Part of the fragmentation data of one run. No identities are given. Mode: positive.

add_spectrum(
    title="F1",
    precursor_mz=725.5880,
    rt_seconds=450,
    mz_values=[59.0629,88.1144,130.0835,311.2940,335.1265,361.2801,362.2779,363.1793,364.2674,365.2709,413.2716,495.2530,497.2920,542.4771,542.5083,551.3262,608.4076,609.3862,609.4133,621.4870,640.5015,651.3945,652.4019,652.4274,665.4532,666.4854,708.4542,708.4945],
    intensity_values=[30,5,5,5,12,23,11,5,8,8,5,9,6,6,15,12,23,7,10,7,5,13,10,35,100,47,11,48]
)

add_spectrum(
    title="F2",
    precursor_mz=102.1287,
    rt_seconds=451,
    mz_values=[57.0729,58.0685,60.0478,60.0846,72.0834,74.0991,102.1296],
    intensity_values=[1,6,46,29,1,4,100]
)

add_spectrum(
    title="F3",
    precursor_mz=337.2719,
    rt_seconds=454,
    mz_values=[69.0730,81.0714,84.0821,88.1142,95.0825,152.0468,194.0928,210.1555,236.1050,236.1306,254.1469,279.0886,295.1844,337.2741],
    intensity_values=[1,3,2,1,3,4,1,3,1,5,3,13,10,100]
)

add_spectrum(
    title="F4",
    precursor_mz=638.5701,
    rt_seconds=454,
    mz_values=[111.1236,265.2562,271.2014,337.2735,338.2775,339.2843,340.2938,341.2969,366.2973,367.3055,509.1849,509.2155,565.2664,601.5300,602.5209,603.5241,621.2870,621.3134,621.4987,621.5342,621.5850,638.5623],
    intensity_values=[1,1,1,10,19,19,22,16,1,2,8,2,2,6,2,61,5,14,2,17,2,100]
)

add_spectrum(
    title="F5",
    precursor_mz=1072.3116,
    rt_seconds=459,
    mz_values=[267.0009,281.0477,295.1085,297.0695,297.0877,341.0150,355.0687,369.1069,371.0988,389.1063,429.0869,429.1199,445.1226,503.1079,519.1573,577.1359,1021.2325,1037.2338,1037.2522,1037.2841,1072.3024],
    intensity_values=[2,5,1,1,1,9,17,1,16,1,13,1,9,8,1,1,1,1,2,5,100]
)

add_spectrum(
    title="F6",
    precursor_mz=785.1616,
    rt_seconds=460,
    mz_values=[86.1001,184.0718,185.0734,760.5565],
    intensity_values=[7,100,13,7]
)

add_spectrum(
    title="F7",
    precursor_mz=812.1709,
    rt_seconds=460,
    mz_values=[125.0009,146.9821,184.0739,185.0748,626.5855,627.5524,627.5812,627.6276,628.5925,629.5383,652.6030,653.6022,750.5744,751.5770,752.5860,753.5368,753.5726,753.6102,776.5924,777.5942,787.6641,788.6688,789.6509,793.6479,809.6476,810.0078,810.6537],
    intensity_values=[1,2,64,5,10,1,7,2,9,2,11,9,20,16,13,5,2,2,23,19,60,62,2,3,100,1,84]
)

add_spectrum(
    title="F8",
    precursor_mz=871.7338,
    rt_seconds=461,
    mz_values=[184.0735,811.6501,813.6805,871.7318],
    intensity_values=[16,2,100,17]
)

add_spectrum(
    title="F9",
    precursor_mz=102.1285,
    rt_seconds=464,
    mz_values=[53.0035,57.0737,58.0683,59.8990,60.0478,60.0843,67.9951,72.0816,74.0993,84.0843,102.1295],
    intensity_values=[1,1,6,1,41,30,1,1,5,1,100]
)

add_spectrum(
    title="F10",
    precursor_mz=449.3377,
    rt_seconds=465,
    mz_values=[59.0636,59.0842,419.3275,449.3371],
    intensity_values=[64,2,8,100]
)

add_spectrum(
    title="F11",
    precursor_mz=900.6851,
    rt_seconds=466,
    mz_values=[184.0735,813.6817,818.6796,840.5942,841.5955,842.6635,900.6779],
    intensity_values=[12,19,1,1,4,4,100]
)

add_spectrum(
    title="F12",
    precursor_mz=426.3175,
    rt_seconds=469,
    mz_values=[84.0828,88.1153,89.1154,136.9314,159.0960,162.9467,162.9592,222.0231,240.0381,262.2572,336.8698,339.2092,417.3105,426.3171],
    intensity_values=[1,1,3,1,1,13,3,4,1,6,1,7,25,100]
)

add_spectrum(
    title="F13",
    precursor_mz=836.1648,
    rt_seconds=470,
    mz_values=[146.9841,184.0728,652.5969,653.5975,653.6183,776.5894,777.5934,823.6505,832.6685,836.1630],
    intensity_values=[3,2,78,15,4,100,43,3,4,17]
)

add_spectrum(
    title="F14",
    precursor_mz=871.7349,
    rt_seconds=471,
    mz_values=[184.0743,604.5961,752.5878,766.6537,784.5962,784.6617,811.6699,812.5730,813.5785,813.6816,823.6548,835.6833,837.6815,849.6551,871.7402],
    intensity_values=[14,1,1,2,2,1,5,1,2,100,1,1,1,1,26]
)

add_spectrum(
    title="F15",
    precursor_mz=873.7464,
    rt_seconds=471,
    mz_values=[184.0739,668.6206,690.5791,786.5972,813.5874,813.6816,814.5795,814.6570,815.6970,837.6851,873.7429],
    intensity_values=[16,1,2,7,1,1,14,1,100,1,18]
)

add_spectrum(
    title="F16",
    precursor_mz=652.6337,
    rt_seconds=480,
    mz_values=[59.0634,261.1050,263.2369,337.2740,338.2727,339.2768,340.2928,353.3240,355.2872,355.3205,379.2831,381.3010,407.3110,435.3442,519.4434,547.4366,547.4791,575.4946,575.5242,616.5962,616.6277,617.5450,634.5713,634.6135,634.6442,635.5649,643.5347,652.6263],
    intensity_values=[10,2,2,6,1,3,2,2,16,2,13,2,5,8,9,3,7,12,3,1,1,12,1,3,2,3,11,100]
)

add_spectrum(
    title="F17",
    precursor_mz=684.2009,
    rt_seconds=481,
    mz_values=[73.0490,147.0663,207.0333,221.0847,267.0006,281.0512,295.1035,324.9863,326.9639,341.0187,355.0710,400.9867,415.0393,429.0889,445.1172,475.0118,489.0553,651.1487,684.2015],
    intensity_values=[1,2,3,6,3,4,1,1,1,22,15,3,1,33,1,1,1,1,100]
)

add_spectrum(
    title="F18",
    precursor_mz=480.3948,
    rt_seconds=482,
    mz_values=[88.0801,88.1132,89.1155,90.1178,90.1258,133.0927,149.0229,197.1285,372.9656,397.2114,411.3048,420.3145,420.3362,445.4413,463.3721,480.3949],
    intensity_values=[2,77,27,3,2,3,3,1,5,5,6,16,4,4,4,100]
)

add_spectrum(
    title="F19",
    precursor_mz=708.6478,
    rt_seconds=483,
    mz_values=[59.0636,88.0774,88.1136,89.1176,262.2496,439.2039,495.2699,551.3198,551.3421,593.5375,602.5710,603.5860,607.3755,607.3963,621.5930,648.4432,648.4683,663.4510,667.2048,691.4782,708.6542],
    intensity_values=[1,2,58,2,2,2,3,1,1,1,1,9,2,4,5,1,1,5,2,1,100]
)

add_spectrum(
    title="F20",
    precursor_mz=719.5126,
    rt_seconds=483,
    mz_values=[74.0966,262.2529,280.2627,319.1893,319.2017,320.1899,321.2118,377.2393,389.3212,584.5649,584.5923,602.5846,610.5845,620.5619,620.5991,620.6331,628.6055,659.4884],
    intensity_values=[4,25,4,12,6,4,63,7,3,4,5,86,9,6,30,5,34,100]
)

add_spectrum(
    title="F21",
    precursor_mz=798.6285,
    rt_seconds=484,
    mz_values=[149.0229,252.2696,264.2683,282.2787,391.2845,588.6086,600.6054,602.6229,618.6163,636.6268,739.5584,780.6696],
    intensity_values=[2,1,25,2,8,2,13,2,45,6,2,100]
)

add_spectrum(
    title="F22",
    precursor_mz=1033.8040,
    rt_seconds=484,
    mz_values=[413.2658,642.5743,643.5247,1033.8002],
    intensity_values=[28,6,100,44]
)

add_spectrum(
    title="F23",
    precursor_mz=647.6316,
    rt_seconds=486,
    mz_values=[250.2558,251.2609,262.2534,263.2555,264.2692,265.2729,280.2632,281.2676,282.2792,283.2828,599.5991,611.5956,629.6062],
    intensity_values=[2,1,15,12,9,6,2,2,1,1,2,11,100]
)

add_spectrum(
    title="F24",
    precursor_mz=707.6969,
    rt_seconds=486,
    mz_values=[59.0636,59.0668,60.0684,60.0805,88.1122,184.0714,262.2387,369.3524,413.2612,602.5898,630.6278,672.5792,707.6999],
    intensity_values=[8,1,1,1,30,16,2,5,5,53,14,4,100]
)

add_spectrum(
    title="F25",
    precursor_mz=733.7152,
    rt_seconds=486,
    mz_values=[88.1133,123.1147,133.0889,184.0767,185.0801,282.2893,313.2777,341.3043,592.5618,628.6156,646.6138,733.7105],
    intensity_values=[30,1,1,13,4,1,4,4,5,25,13,100]
)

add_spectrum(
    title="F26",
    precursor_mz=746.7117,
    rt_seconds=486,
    mz_values=[100.1142,101.1060,184.0730,185.0801,306.2652,306.2805,605.5541,628.6180,629.6066,647.6101,647.6370,746.7103],
    intensity_values=[10,7,45,4,4,21,13,8,100,8,16,51]
)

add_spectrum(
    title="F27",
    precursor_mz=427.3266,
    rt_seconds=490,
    mz_values=[79.0559,81.0702,86.0975,88.1149,101.1152,136.9415,162.9466,184.0743,185.1200,222.0220,264.2694,308.2217,406.3388,418.3198,427.3275],
    intensity_values=[1,1,2,1,1,2,17,2,1,6,11,2,4,29,100]
)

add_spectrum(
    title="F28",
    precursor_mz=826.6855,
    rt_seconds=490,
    mz_values=[184.0730,654.6149,778.6036,797.6785,815.6953,816.6973],
    intensity_values=[23,11,29,1,100,3]
)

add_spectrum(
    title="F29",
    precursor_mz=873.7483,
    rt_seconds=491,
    mz_values=[184.0735,815.6976,873.7480],
    intensity_values=[15,100,18]
)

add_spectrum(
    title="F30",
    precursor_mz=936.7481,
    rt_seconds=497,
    mz_values=[184.0726,369.3510,546.5149,551.3241,668.6368,771.5734,792.6182,835.6957,838.6899,851.6954,852.6909,874.6718,876.6008,876.6597,878.6938],
    intensity_values=[6,1,1,1,5,1,12,2,2,57,1,3,1,2,100]
)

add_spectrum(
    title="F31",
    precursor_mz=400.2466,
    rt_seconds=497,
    mz_values=[59.0615,74.0954,88.1136,102.1275,121.0663,199.0736,300.1760,400.2506],
    intensity_values=[5,4,100,2,3,2,3,63]
)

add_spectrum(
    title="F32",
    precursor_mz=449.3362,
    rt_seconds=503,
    mz_values=[59.0633,350.1814,366.2294,449.3357],
    intensity_values=[65,1,1,100]
)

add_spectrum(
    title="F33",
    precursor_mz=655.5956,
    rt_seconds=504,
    mz_values=[59.0632,264.2657,265.2704,282.2744,283.2885,284.2973,301.2856,301.3006,319.3039,355.3729,356.3064,381.3005,382.2961,382.3099,383.3279,384.3188,494.4229,550.4877,607.6246,619.6109,619.6396,620.5702,637.6318],
    intensity_values=[4,10,7,5,3,3,3,3,4,7,6,15,5,10,6,4,3,3,7,9,3,3,100]
)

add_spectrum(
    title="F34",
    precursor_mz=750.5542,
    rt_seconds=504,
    mz_values=[88.1130,102.1292,264.2695,361.2744,369.3519,390.2852,430.3250,431.3428,445.3015,630.6154,631.6183,633.6265,648.6224,649.6223,651.6580,750.5586],
    intensity_values=[10,4,2,1,2,1,1,2,1,3,1,1,1,1,1,100]
)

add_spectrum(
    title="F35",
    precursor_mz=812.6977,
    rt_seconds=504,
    mz_values=[184.0732,185.0749,264.2664,449.3616,511.3989,614.6282,627.5128,627.5330,632.6313,645.5324,650.6287,650.6586,670.6091,671.6093,671.6346,752.4953,752.5505,752.6003,794.6767],
    intensity_values=[83,8,25,4,7,9,5,12,58,7,5,5,8,5,14,11,4,16,100]
)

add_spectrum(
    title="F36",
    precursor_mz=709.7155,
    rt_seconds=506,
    mz_values=[59.0622,88.1130,236.2375,252.2674,264.2668,282.2765,586.5881,604.5961,622.6130,632.6115,707.4440,709.7139],
    intensity_values=[1,33,1,1,2,1,1,18,7,1,1,100]
)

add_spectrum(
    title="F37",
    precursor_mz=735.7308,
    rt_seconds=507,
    mz_values=[88.1134,184.0739,264.2693,282.2774,600.6074,612.6121,630.6155,648.6287,717.5447,735.7307],
    intensity_values=[35,1,2,1,1,2,21,9,1,100]
)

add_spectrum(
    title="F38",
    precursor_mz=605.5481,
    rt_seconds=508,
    mz_values=[97.1021,224.2356,225.2424,236.2368,237.2403,250.2541,251.2570,252.2705,254.2417,254.2508,255.2528,264.2688,265.2718,267.2745,279.1138,282.2819,335.1833,575.5950,587.5916,605.5518],
    intensity_values=[1,1,1,11,8,1,1,1,1,1,1,8,7,1,1,1,1,2,7,100]
)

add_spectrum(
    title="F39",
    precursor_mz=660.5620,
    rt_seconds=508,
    mz_values=[88.1121,429.3799,445.3763,642.5999,642.6613,644.5837,658.4630,660.5621],
    intensity_values=[1,4,3,2,1,2,1,100]
)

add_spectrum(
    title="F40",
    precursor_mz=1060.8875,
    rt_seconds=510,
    mz_values=[413.2668,670.6087,1060.8834],
    intensity_values=[5,100,38]
)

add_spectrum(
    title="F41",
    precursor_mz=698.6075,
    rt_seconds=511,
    mz_values=[135.1166,147.1174,161.1319,163.1447,175.1487,203.1815,229.1940,233.2270,243.2126,257.2252,259.2411,277.2123,287.2733,295.2266,313.2859,369.3512,477.4569,645.5621,663.5670,698.6034],
    intensity_values=[2,2,3,1,2,1,1,1,2,1,2,2,2,8,1,100,1,2,13,85]
)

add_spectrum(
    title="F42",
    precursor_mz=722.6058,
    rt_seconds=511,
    mz_values=[102.1290,135.1183,147.1177,161.1342,175.1478,205.1870,215.1749,233.2257,235.2453,243.2048,259.2411,262.2556,287.2646,301.2180,319.2258,369.3500,430.3361,579.3524,581.5435,607.5669,631.6046,631.6212,649.6298,687.5660,705.5107,705.5301,705.5723,722.5980],
    intensity_values=[2,2,2,2,3,2,2,3,2,4,3,2,2,6,7,100,4,2,11,21,6,2,3,10,2,2,7,93]
)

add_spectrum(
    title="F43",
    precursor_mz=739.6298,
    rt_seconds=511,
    mz_values=[59.0624,88.1148,117.0709,135.1151,136.1186,161.1297,234.2315,369.3490,370.3535,385.3540,434.2885,619.6094,654.6108,654.6204,680.4845,704.5582,722.5588,737.2411,739.6315],
    intensity_values=[5,1,1,1,1,2,1,15,14,1,1,1,1,3,2,3,1,1,100]
)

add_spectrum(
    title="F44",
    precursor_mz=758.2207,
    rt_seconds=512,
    mz_values=[147.0641,184.0724,207.0321,221.0830,267.0002,281.0500,295.1062,326.9650,341.0176,355.0689,400.9787,415.0358,429.0876,503.1039,563.0702,741.1895,758.2174],
    intensity_values=[2,2,2,3,1,16,1,1,7,5,1,5,8,14,1,1,100]
)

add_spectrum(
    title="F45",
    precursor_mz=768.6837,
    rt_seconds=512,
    mz_values=[88.1127,162.1038,184.0740,282.2774,308.2955,310.3102,341.3005,363.2936,369.3568,370.3625,389.3040,389.3304,469.3745,551.4653,579.5137,627.4981,627.5338,670.5923,681.5466,686.5553,686.5849,686.6274,706.6089,708.5650,709.5102,750.5460,751.5391,768.6809],
    intensity_values=[13,1,13,26,5,4,4,2,4,1,28,1,2,2,3,2,31,9,5,3,6,2,7,4,1,8,4,100]
)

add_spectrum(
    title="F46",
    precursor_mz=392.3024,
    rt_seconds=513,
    mz_values=[57.0723,71.0874,113.1326,114.1371,121.0283,149.0232,150.0266,167.0337,168.0375,261.1509,262.1512,271.9382,279.1613,280.1620],
    intensity_values=[3,4,2,1,2,100,53,13,6,1,2,1,3,6]
)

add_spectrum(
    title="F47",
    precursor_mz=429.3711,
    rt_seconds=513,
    mz_values=[59.0642,71.0850,88.1142,89.1171,102.1296,103.1330,107.0912,115.0593,137.0976,149.0970,159.1196,163.1144,165.0907,175.1050,177.0809,177.0967,177.1312,186.1171,191.1074,205.1218,219.1339,233.1612,309.0622,383.3271,401.3385,411.3735,412.1783,429.3701],
    intensity_values=[1,2,8,2,8,1,1,1,1,1,1,10,31,1,1,5,1,2,6,4,2,1,1,6,5,4,2,100]
)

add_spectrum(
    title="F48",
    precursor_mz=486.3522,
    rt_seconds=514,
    mz_values=[59.0644,88.1124,199.0673,399.2633,486.3548],
    intensity_values=[2,37,2,9,100]
)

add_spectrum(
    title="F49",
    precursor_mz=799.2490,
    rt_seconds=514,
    mz_values=[59.0625,149.0268,150.0291,184.0716,279.1520,391.2849,392.2726,392.2855,392.3049,525.4099,695.6089,739.4341,790.5206,799.2423],
    intensity_values=[8,4,2,9,5,10,2,10,4,1,4,1,4,100]
)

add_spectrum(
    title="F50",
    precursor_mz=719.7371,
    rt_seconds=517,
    mz_values=[59.0646,88.1138,184.0722,282.2761,314.2837,339.2918,340.2961,370.3545,575.4429,578.5209,589.4356,589.4632,600.5882,600.6088,618.6183,632.6243,632.6430,651.6493,656.6181,659.6135,660.6274,684.5875,685.5386,701.5326,702.5112,702.5306,702.6103,719.7365],
    intensity_values=[1,23,2,3,2,4,3,1,4,1,2,4,3,8,47,6,8,2,2,8,3,4,1,2,2,4,3,100]
)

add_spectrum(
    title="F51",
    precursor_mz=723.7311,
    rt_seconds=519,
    mz_values=[88.1136,250.2533,264.2679,282.2797,369.3511,370.3549,600.6046,618.6154,624.6279,636.6272,663.4495,688.5717,721.4066,723.7301],
    intensity_values=[39,1,4,1,4,5,2,24,1,9,1,1,1,100]
)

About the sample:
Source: Homo sapiens
Sample: treatment: peak exercise; material: plasma; clinical group: scleroderma, high risk, borderline pulmonary pressures; method: reversed-phase LC-MS, positive mode, QTOF
Data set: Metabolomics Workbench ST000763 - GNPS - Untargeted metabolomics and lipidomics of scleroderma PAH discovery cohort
